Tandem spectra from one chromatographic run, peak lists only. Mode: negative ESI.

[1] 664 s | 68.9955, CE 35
[(62.4550 84) (61.1408 84) (58.5620 88) (53.2585 73) (51.7243 100) (50.2851 78)]

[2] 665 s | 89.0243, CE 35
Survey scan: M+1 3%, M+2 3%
[(89.0241 100) (79.1835 16) (77.9590 15) (61.1470 16) (56.4494 17) (55.2105 14) (54.1784 19) (51.7906 20)]

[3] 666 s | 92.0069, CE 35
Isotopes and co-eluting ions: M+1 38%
[(78.1281 92) (52.6149 100) (52.1247 100)]

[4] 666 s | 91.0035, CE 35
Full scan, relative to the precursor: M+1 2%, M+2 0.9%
[(82.6478 98) (69.2583 91) (69.2557 80) (66.2663 94) (61.5954 83) (60.5372 100) (60.5261 82)]

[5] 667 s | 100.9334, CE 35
[(88.4421 85) (84.6485 86) (58.6955 100) (54.3664 98)]

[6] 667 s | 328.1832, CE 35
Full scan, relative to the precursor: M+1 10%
[(328.1821 100) (186.0108 22) (185.0165 7) (185.0077 35) (184.0154 4) (183.0119 2)]

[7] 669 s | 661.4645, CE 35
[(661.4639 15) (255.2328 25) (254.2205 27) (253.2171 39) (228.2047 16) (227.2014 100) (140.0114 4)]

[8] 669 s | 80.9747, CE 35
[(77.8358 79) (77.2779 76) (75.6192 81) (75.5729 88) (56.9171 100) (51.8156 77) (51.2428 78)]

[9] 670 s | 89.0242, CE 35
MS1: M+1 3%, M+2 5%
[(89.0241 100) (75.2124 12) (69.7174 11) (66.7489 13) (56.9804 11) (50.9128 12) (50.7367 13)]

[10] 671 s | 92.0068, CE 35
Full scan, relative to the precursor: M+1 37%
[(81.4631 77) (66.7569 85) (58.5782 70) (56.4416 100) (53.2364 96)]

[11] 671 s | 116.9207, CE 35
[(100.9254 7) (99.9255 100)]

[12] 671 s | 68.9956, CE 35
[(68.9953 100) (61.1070 79) (53.2697 66) (52.0443 71)]

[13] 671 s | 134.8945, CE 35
[(134.8942 100) (122.8650 19) (102.9311 16) (99.9252 48) (89.0239 62) (79.0084 16)]

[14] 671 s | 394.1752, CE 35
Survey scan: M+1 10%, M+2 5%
[(327.1805 6) (326.1873 100) (325.1839 25) (183.0118 10)]

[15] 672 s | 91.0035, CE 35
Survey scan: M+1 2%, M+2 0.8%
[(85.4703 70) (78.1103 67) (75.2194 79) (73.5176 69) (69.0890 70) (63.4339 100) (62.9979 74) (62.6675 78) (62.3111 83) (53.4908 90) (52.1151 67)]

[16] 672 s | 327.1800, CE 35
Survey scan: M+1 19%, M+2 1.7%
[(327.1810 100) (186.0157 9) (185.0165 6) (185.0077 44) (184.0150 12) (183.0119 10)]

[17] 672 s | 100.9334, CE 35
[(98.1262 95) (98.0491 98) (88.8736 86) (85.0693 92) (83.8743 93) (79.9864 83) (71.0390 100)]

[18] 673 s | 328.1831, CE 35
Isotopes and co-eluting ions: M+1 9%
[(328.1820 100) (187.0184 4) (186.0112 12) (185.0169 5) (185.0078 30) (184.0150 3) (183.0117 2)]

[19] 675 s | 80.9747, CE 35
[(77.3417 92) (76.9972 77) (74.5679 88) (61.1603 78) (60.8040 81) (60.7797 100) (58.2349 78) (56.1943 85) (51.7766 99) (51.5672 79)]

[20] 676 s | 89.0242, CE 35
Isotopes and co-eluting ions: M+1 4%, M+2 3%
[(89.0241 100) (80.8545 12) (76.3400 12) (69.7554 13) (59.4419 15) (51.5128 15)]

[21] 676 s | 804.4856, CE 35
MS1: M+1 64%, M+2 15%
[(325.1838 100) (253.2165 4)]

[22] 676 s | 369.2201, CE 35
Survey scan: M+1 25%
[(369.2180 16) (353.7053 13) (294.7991 12) (244.9834 30) (238.3029 12) (220.8593 12) (216.9893 16) (205.0080 19) (194.9864 12) (184.1030 11) (178.9925 21) (111.8620 12) (96.9691 88) (83.9175 12) (78.9587 100)]

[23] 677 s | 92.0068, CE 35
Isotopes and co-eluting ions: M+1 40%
[(78.0375 92) (76.8728 100) (68.0249 85) (63.0360 85)]

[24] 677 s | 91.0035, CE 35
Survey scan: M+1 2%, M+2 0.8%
[(85.1380 75) (81.5585 100) (73.2267 83) (70.2785 79) (69.4088 78) (67.3748 86) (66.3677 73) (65.7257 69) (61.6986 88) (60.1015 81)]

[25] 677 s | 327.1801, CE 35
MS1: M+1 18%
[(327.1807 100) (242.9862 2) (186.0247 2) (186.0156 12) (185.0164 6) (185.0077 37) (184.0145 10) (183.0118 8)]

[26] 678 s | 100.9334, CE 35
[(87.1391 98) (85.6126 77) (77.7204 100) (76.9707 83) (61.6843 83) (60.7476 88) (51.9845 83)]

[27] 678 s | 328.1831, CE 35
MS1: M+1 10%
[(328.1819 100) (195.1153 3) (193.8214 2) (187.0182 4) (186.0097 14) (185.0156 6) (185.0077 29) (184.0146 5) (68.9951 3)]

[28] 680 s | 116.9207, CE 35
[(100.9254 8) (99.9254 100) (73.0291 4)]

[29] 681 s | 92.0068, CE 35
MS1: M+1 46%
[(90.9183 100)]

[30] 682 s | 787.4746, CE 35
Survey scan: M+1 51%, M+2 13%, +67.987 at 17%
[(719.4865 61) (281.2485 5) (255.2326 36) (253.2170 100) (152.9956 8)]

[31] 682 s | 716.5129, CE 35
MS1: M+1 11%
[(716.5161 31) (283.2509 6) (282.2516 27) (281.2484 43) (255.2214 17) (254.2204 69) (253.2170 100) (140.0116 6)]

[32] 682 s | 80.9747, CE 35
[(67.9870 97) (54.4205 100)]

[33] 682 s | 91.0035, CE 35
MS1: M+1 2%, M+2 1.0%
[(78.7376 82) (73.7957 86) (67.3053 86) (67.0418 87) (60.6331 94) (60.5939 83) (57.9259 87) (50.4846 100)]

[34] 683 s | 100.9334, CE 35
[(90.6939 100) (87.5455 87) (83.1076 78) (83.0563 71) (81.7657 76) (81.5991 82) (78.2005 73) (67.3206 70) (62.0657 86) (59.4637 85) (53.7508 74)]

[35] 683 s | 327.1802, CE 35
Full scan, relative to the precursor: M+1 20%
[(327.1818 100) (242.9857 9) (186.0248 2) (186.0154 11) (185.0077 50) (184.0151 13) (183.0120 10)]

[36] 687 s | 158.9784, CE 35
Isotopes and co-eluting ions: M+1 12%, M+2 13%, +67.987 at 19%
[(130.9832 69) (112.9848 9) (102.9883 100) (90.9622 5) (86.9933 10) (71.9981 5) (68.9953 20) (64.9595 5)]

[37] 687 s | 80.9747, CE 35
[(60.9212 68) (59.9403 100) (55.4958 75)]

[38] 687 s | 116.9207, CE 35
[(100.9256 9) (99.9254 100) (73.0289 6)]

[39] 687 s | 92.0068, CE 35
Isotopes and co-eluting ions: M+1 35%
[(87.1921 97) (68.7475 79) (59.0775 76) (56.2236 95) (56.1733 73) (51.7536 100)]

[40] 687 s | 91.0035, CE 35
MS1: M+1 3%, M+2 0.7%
[(79.5637 97) (69.1528 87) (65.5191 85) (63.2219 100) (57.7079 91) (56.6552 87) (52.9027 87) (50.1764 93)]

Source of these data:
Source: Vibrio cholerae
MS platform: Thermo Fusion Orbitrap
Strain: N16961 background
Material: bacterial cells
Method: rp neg
Sample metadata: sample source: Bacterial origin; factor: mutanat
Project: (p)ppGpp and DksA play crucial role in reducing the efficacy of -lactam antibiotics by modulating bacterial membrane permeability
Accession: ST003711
